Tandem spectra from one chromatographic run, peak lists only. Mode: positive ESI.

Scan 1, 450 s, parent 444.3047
136.074 / 100.0
165.053 / 47.0
182.078 / 31.3
123.043 / 18.0
147.043 / 11.7
119.049 / 7.2
148.048 / 4.6
137.076 / 4.5
166.056 / 3.3
121.066 / 2.8
123.116 / 2.2
145.029 / 2.1
105.073 / 2.1
146.100 / 2.0
183.076 / 1.9
98.983 / 1.8
123.083 / 1.8
91.053 / 1.6

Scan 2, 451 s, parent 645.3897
469.360 / 100.0
470.362 / 34.0
645.388 / 15.4
165.087 / 11.5
199.022 / 9.8
166.092 / 9.5
167.098 / 5.3
471.364 / 4.7
627.385 / 3.9
470.291 / 3.3
468.353 / 2.4
187.066 / 2.3
104.105 / 1.6
200.022 / 1.6
468.309 / 1.5
86.098 / 1.5
177.156 / 1.5
185.090 / 1.5

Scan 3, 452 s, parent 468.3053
136.074 / 100.0
182.079 / 29.6
147.043 / 25.4
165.055 / 25.4
123.042 / 21.6
119.044 / 12.6
91.055 / 11.1
133.101 / 10.5
166.054 / 8.6
143.083 / 8.1
137.075 / 7.2
175.142 / 6.7
269.207 / 6.4
147.121 / 6.1
182.052 / 5.7
448.213 / 5.5
80.053 / 5.4
185.120 / 5.3

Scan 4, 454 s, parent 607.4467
165.089 / 100.0
607.446 / 40.7
337.222 / 30.8
166.089 / 16.5
141.018 / 4.6
151.066 / 4.2
487.283 / 3.9
167.091 / 3.7
338.230 / 3.6
341.121 / 3.4
189.166 / 3.4
153.043 / 3.3
341.306 / 3.3
347.292 / 3.3
135.047 / 3.1
171.110 / 3.1
206.118 / 3.1
129.098 / 3.0

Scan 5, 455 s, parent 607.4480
607.447 / 100.0
337.231 / 65.2
338.233 / 15.6
165.091 / 9.1
293.201 / 6.8
294.210 / 3.2
487.277 / 2.9
488.274 / 1.8
137.099 / 1.8
350.196 / 1.6
542.300 / 1.5
339.233 / 1.4
291.185 / 1.4
311.105 / 1.4
109.098 / 1.3
149.135 / 1.3
293.097 / 1.3
199.002 / 1.3

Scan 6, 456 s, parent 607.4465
607.448 / 100.0
337.231 / 74.7
165.090 / 11.0
338.235 / 9.8
293.206 / 9.6
341.122 / 2.9
97.104 / 2.8
115.089 / 2.6
281.074 / 2.6
367.201 / 2.4
425.261 / 2.4
305.203 / 2.3
319.218 / 2.2
206.123 / 2.1
211.102 / 2.1
203.139 / 2.1
337.028 / 2.1
95.082 / 2.0

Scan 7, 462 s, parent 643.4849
333.236 / 100.0
165.090 / 22.4
334.238 / 15.4
465.360 / 13.1
469.365 / 9.1
217.031 / 6.1
166.097 / 6.0
120.086 / 4.3
215.129 / 3.8
148.102 / 3.3
173.116 / 3.2
226.014 / 3.1
359.211 / 3.0
363.272 / 2.9
466.359 / 2.9

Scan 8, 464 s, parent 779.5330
401.260 / 100.0
402.268 / 21.0
425.258 / 17.2
184.071 / 7.0
403.266 / 5.6
133.092 / 3.1
426.270 / 2.4
504.333 / 2.4
777.484 / 2.4
116.105 / 2.3
402.035 / 2.1
402.201 / 2.1
369.212 / 2.0
427.251 / 1.9
426.172 / 1.9
95.086 / 1.8
265.953 / 1.8

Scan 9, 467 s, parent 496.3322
184.070 / 100.0
104.106 / 19.7
86.092 / 11.4
185.077 / 7.8
159.101 / 6.6
135.106 / 5.7
89.875 / 5.3
452.239 / 4.9
208.058 / 4.7
185.129 / 4.3
310.282 / 4.3
313.269 / 4.3
118.080 / 4.2
155.116 / 3.8

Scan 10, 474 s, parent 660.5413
348.283 / 100.0
349.287 / 29.6
335.251 / 26.8
349.239 / 5.6
348.218 / 5.4
277.194 / 4.5
337.273 / 4.5
323.198 / 4.2
336.250 / 3.7
109.103 / 3.4
350.300 / 3.0
350.259 / 2.9
337.215 / 2.9
125.093 / 2.7
347.251 / 2.7
385.146 / 2.7
173.128 / 2.6
535.297 / 2.6

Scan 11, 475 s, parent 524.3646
184.069 / 100.0
104.105 / 18.3
185.077 / 10.9
341.300 / 4.8
213.131 / 3.6
124.985 / 2.9
313.302 / 2.8
166.060 / 2.7
177.049 / 2.6
197.122 / 2.5
418.819 / 2.4

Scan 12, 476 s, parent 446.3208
136.073 / 100.0
165.054 / 52.8
182.080 / 21.9
137.077 / 17.0
119.043 / 15.3
123.042 / 9.5
147.041 / 7.1
91.054 / 5.0
135.107 / 4.5
140.060 / 3.8
95.085 / 3.2
120.050 / 3.1
211.132 / 3.0
107.090 / 2.8
149.140 / 2.6
136.030 / 2.5
217.197 / 2.5
209.058 / 2.4

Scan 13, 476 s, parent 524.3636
184.068 / 100.0
104.105 / 20.8
124.999 / 13.4
185.073 / 7.6
524.357 / 5.4
447.267 / 4.4
85.064 / 3.1
342.287 / 3.1
507.356 / 3.0
191.924 / 2.9
506.327 / 2.8
86.098 / 2.6
197.122 / 2.6
167.981 / 2.5
147.114 / 2.4
270.156 / 2.4

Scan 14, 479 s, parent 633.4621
337.230 / 100.0
338.231 / 19.4
319.218 / 14.6
633.456 / 9.7
339.243 / 5.2
347.266 / 3.0
280.879 / 2.7
243.173 / 2.5
205.147 / 2.4
361.139 / 2.4
83.081 / 2.1
131.080 / 2.1
371.188 / 2.0
109.066 / 1.9
250.155 / 1.9
284.351 / 1.9

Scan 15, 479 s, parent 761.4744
184.070 / 100.0
761.472 / 15.5
185.073 / 8.7
186.073 / 3.8
124.998 / 2.2
531.207 / 2.0
221.187 / 2.0
251.098 / 1.9
133.092 / 1.8
386.088 / 1.8
431.223 / 1.8
434.305 / 1.8
536.332 / 1.7
183.977 / 1.7
260.161 / 1.7
318.190 / 1.6
629.342 / 1.6
153.160 / 1.6

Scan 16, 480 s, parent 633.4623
337.228 / 100.0
338.233 / 17.2
633.467 / 15.0
105.068 / 6.7
382.129 / 6.1
222.927 / 5.2
411.191 / 5.2
291.130 / 5.2
270.894 / 5.0
631.401 / 5.0
560.247 / 4.5
631.446 / 4.5
353.319 / 4.4

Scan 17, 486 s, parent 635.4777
633.458 / 100.0
635.477 / 52.2
337.229 / 31.4
335.218 / 21.7
199.017 / 6.9
338.231 / 6.4
321.238 / 5.7
171.120 / 5.6
336.221 / 5.0
306.235 / 4.2
213.147 / 4.1
503.841 / 4.1
213.169 / 4.0
124.122 / 3.5
321.113 / 3.5
633.345 / 3.5
145.041 / 3.4
138.058 / 3.3

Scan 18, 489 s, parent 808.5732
184.071 / 100.0
146.981 / 36.2
808.570 / 28.6
749.499 / 25.2
625.514 / 14.6
626.511 / 9.6
750.497 / 8.2
747.494 / 7.4
102.067 / 6.1
351.224 / 5.7
352.237 / 5.3
91.046 / 4.9
363.282 / 4.9
116.075 / 4.8
251.097 / 4.8
331.190 / 4.8
305.079 / 4.4
528.331 / 4.3

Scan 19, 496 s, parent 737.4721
737.472 / 100.0
184.071 / 96.4
185.072 / 17.4
166.083 / 10.5
693.440 / 10.1
594.442 / 9.6
694.452 / 8.3
432.258 / 8.0
343.178 / 7.7
437.183 / 7.7
406.176 / 6.8
133.084 / 6.4
349.270 / 6.3
735.511 / 6.3
640.426 / 6.2
220.998 / 5.9
101.055 / 5.8
330.186 / 5.7

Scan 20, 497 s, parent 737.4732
184.071 / 100.0
737.478 / 53.3
333.243 / 17.1
186.066 / 9.1
126.022 / 8.8
166.088 / 8.2
259.127 / 5.8
89.062 / 5.8
269.147 / 5.3
86.097 / 5.0
172.043 / 5.0
594.319 / 5.0
295.145 / 4.9
255.150 / 4.8
430.315 / 4.8

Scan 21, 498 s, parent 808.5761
184.071 / 100.0
146.980 / 89.6
808.579 / 49.4
625.511 / 30.1
749.508 / 23.4
749.471 / 21.1
603.521 / 17.7
750.500 / 17.7
626.512 / 14.1
531.263 / 13.6
86.094 / 10.9
604.533 / 8.3
806.580 / 7.4
532.255 / 7.3
185.078 / 7.2
627.529 / 7.1
751.502 / 5.7
429.287 / 5.5

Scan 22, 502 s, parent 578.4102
184.070 / 100.0
104.105 / 39.0
185.077 / 19.3
86.099 / 8.1
258.107 / 8.1
263.209 / 7.0
95.088 / 6.5
105.067 / 5.5

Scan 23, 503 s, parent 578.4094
184.072 / 100.0
104.107 / 32.0
185.075 / 11.7
578.412 / 5.7
132.100 / 4.4
125.000 / 4.1
387.339 / 3.9
534.257 / 3.9

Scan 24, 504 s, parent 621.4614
540.006 / 100.0
337.229 / 52.7
477.993 / 32.6
475.992 / 32.4
558.019 / 30.2
393.962 / 24.7
331.947 / 18.2
455.974 / 18.1
415.972 / 15.3
413.975 / 13.7
351.962 / 13.4
541.000 / 13.3
269.942 / 11.3
539.915 / 9.9
338.237 / 8.5
457.963 / 8.5
307.219 / 8.3
354.939 / 7.9

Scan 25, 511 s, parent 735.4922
184.070 / 100.0
735.488 / 30.6
421.254 / 21.7
337.233 / 15.2
377.272 / 7.6
185.072 / 7.5
422.228 / 4.6
133.060 / 4.0
248.121 / 4.0
191.125 / 4.0
381.199 / 3.8
378.281 / 3.7
378.228 / 3.7
500.352 / 3.6
129.071 / 3.5
115.106 / 3.3
176.150 / 3.3
381.281 / 3.3

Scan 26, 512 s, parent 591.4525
591.446 / 100.0
293.205 / 51.1
321.235 / 27.9
184.063 / 10.5
322.243 / 8.1
125.059 / 4.7
208.097 / 4.1
181.087 / 4.0
289.084 / 4.0
324.241 / 4.0
522.242 / 3.9

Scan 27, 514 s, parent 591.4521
591.453 / 100.0
293.204 / 30.4
321.236 / 30.3
322.234 / 8.2
294.212 / 6.9
95.084 / 4.5
158.012 / 2.6
187.147 / 2.5
203.166 / 2.5
321.194 / 2.5
432.176 / 2.5
272.155 / 2.4
387.276 / 2.3
99.108 / 2.2
411.355 / 2.2
238.936 / 2.1
290.920 / 2.1

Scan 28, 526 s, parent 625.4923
622.025 / 100.0
623.030 / 31.0
539.998 / 21.3
558.022 / 12.1
393.976 / 9.4
477.993 / 8.0
261.219 / 5.1
279.228 / 5.0
282.284 / 4.6
394.980 / 4.5
478.989 / 4.5
269.926 / 4.3
416.977 / 4.1
622.905 / 4.1
177.156 / 4.1
217.063 / 4.1
252.901 / 3.9
201.095 / 3.8

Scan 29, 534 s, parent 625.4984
622.027 / 100.0
623.034 / 24.5
540.004 / 15.6
351.962 / 10.1
558.011 / 8.6
455.995 / 8.1
476.006 / 7.0
477.995 / 6.6
541.013 / 5.9
475.964 / 5.7
621.939 / 5.7
392.971 / 5.3
147.120 / 5.0
622.923 / 4.8
292.901 / 4.7
125.983 / 4.6
288.912 / 4.6
540.058 / 4.4

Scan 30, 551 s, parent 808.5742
184.071 / 100.0
146.978 / 11.2
808.574 / 10.2
625.530 / 6.9
207.992 / 4.7
749.503 / 4.5
89.061 / 4.5
147.101 / 4.5
603.517 / 4.1
153.122 / 3.2
378.867 / 3.2
134.087 / 2.9
81.920 / 2.8
109.100 / 2.8
736.910 / 2.7
249.167 / 2.7
271.129 / 2.7
185.075 / 2.7

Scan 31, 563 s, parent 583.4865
299.132 / 100.0
286.127 / 18.8
217.191 / 11.6
93.071 / 7.8
161.132 / 7.1
253.215 / 6.5
300.135 / 6.2
301.138 / 5.3
227.120 / 5.2
269.099 / 5.1
165.129 / 4.4
271.111 / 4.2
287.115 / 4.0
111.078 / 4.0
133.100 / 3.9
257.122 / 3.7
119.088 / 3.7
498.209 / 3.6

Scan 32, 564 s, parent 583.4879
299.133 / 100.0
286.125 / 26.6
300.138 / 17.9
271.103 / 8.0
287.127 / 7.0
235.200 / 4.8
111.115 / 3.8
217.188 / 3.8
227.108 / 3.5
135.114 / 3.5
211.083 / 2.9
115.073 / 2.6
147.111 / 2.6
301.146 / 2.3
218.189 / 2.3
253.201 / 2.2
203.136 / 2.2
286.076 / 2.2

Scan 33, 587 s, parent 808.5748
184.073 / 100.0
117.091 / 20.0
146.980 / 11.6
175.132 / 8.2
749.499 / 8.1
233.171 / 8.0
185.077 / 7.1
124.998 / 7.0
147.091 / 5.4
625.526 / 5.0
184.134 / 4.9
111.115 / 4.9
191.134 / 4.9
187.136 / 4.4
204.173 / 4.2
315.005 / 4.2
87.042 / 4.2
103.073 / 4.1

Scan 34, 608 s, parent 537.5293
282.275 / 100.0
283.271 / 21.7
299.300 / 20.3
148.005 / 17.5
281.293 / 11.7
300.316 / 6.9
284.279 / 5.7
282.213 / 5.4
375.353 / 5.3
183.071 / 4.8
502.235 / 4.8
336.771 / 4.5
239.089 / 4.2

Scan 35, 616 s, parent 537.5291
282.275 / 100.0
283.278 / 18.4
299.300 / 11.5
281.291 / 8.4
284.278 / 3.4
300.303 / 2.9
148.000 / 2.2
310.313 / 1.7
184.890 / 1.5
212.920 / 1.2
413.247 / 1.2
252.254 / 1.1
180.039 / 1.0

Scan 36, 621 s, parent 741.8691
175.131 / 100.0
233.172 / 86.4
117.090 / 61.8
447.289 / 44.3
157.120 / 43.1
563.371 / 42.0
115.075 / 35.7
389.244 / 32.8
505.329 / 28.2
186.125 / 26.2
273.185 / 24.5
737.489 / 23.4
215.143 / 21.8
99.080 / 19.3
291.211 / 18.8
679.444 / 17.2
621.410 / 16.3
545.352 / 16.1

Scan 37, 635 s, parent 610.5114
264.266 / 100.0
265.267 / 13.4
282.273 / 12.4
252.275 / 6.4
131.082 / 4.4
159.121 / 3.7
211.201 / 3.5
111.122 / 3.4
262.244 / 3.4
242.932 / 3.2
503.308 / 3.1
199.145 / 3.0
267.781 / 3.0

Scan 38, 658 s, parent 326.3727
326.374 / 100.0
186.218 / 99.7
187.222 / 18.6
184.203 / 15.0
238.876 / 3.4

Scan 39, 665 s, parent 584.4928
584.493 / 100.0
282.274 / 6.8
171.994 / 6.1
183.110 / 5.7
176.050 / 4.8
512.409 / 4.8
105.071 / 4.7
134.997 / 4.5
143.059 / 4.3
568.471 / 4.3

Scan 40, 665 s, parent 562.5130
264.263 / 100.0
265.267 / 25.0
282.271 / 18.4
135.000 / 8.8
283.269 / 8.3
264.202 / 6.4
559.510 / 6.1
184.904 / 5.2
287.005 / 4.9
110.098 / 4.6

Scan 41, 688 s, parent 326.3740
186.218 / 100.0
326.373 / 99.1
187.223 / 14.6
184.200 / 10.3
185.201 / 5.0

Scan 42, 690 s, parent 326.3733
186.220 / 100.0
326.375 / 92.9
184.204 / 18.4
187.217 / 11.2
159.999 / 5.3

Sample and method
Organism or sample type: Mus musculus
Acquired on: maXis
Study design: Antibiotic-treated mice were gavaged with individual bile acids (glycocholic, taurocholic, tyrosocholic, or a phenylalanocholic/leucocholic/tyrosocholic mix) or vehicle. Tissues and blood from many body sites were profiled by LC-MS to map bile acid distribution.
Sample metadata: treatment: gavage of Taurocholic acid; background: antibiotic treated (ampicillin, vancomycin, neomycin, metronidazole); extract: methanol-water (7:3); health: healthy; method: C18 reverse phase, ESI positive, maXis Impact HD; material: ileum
Project: Antibiotic Mice All Tissue
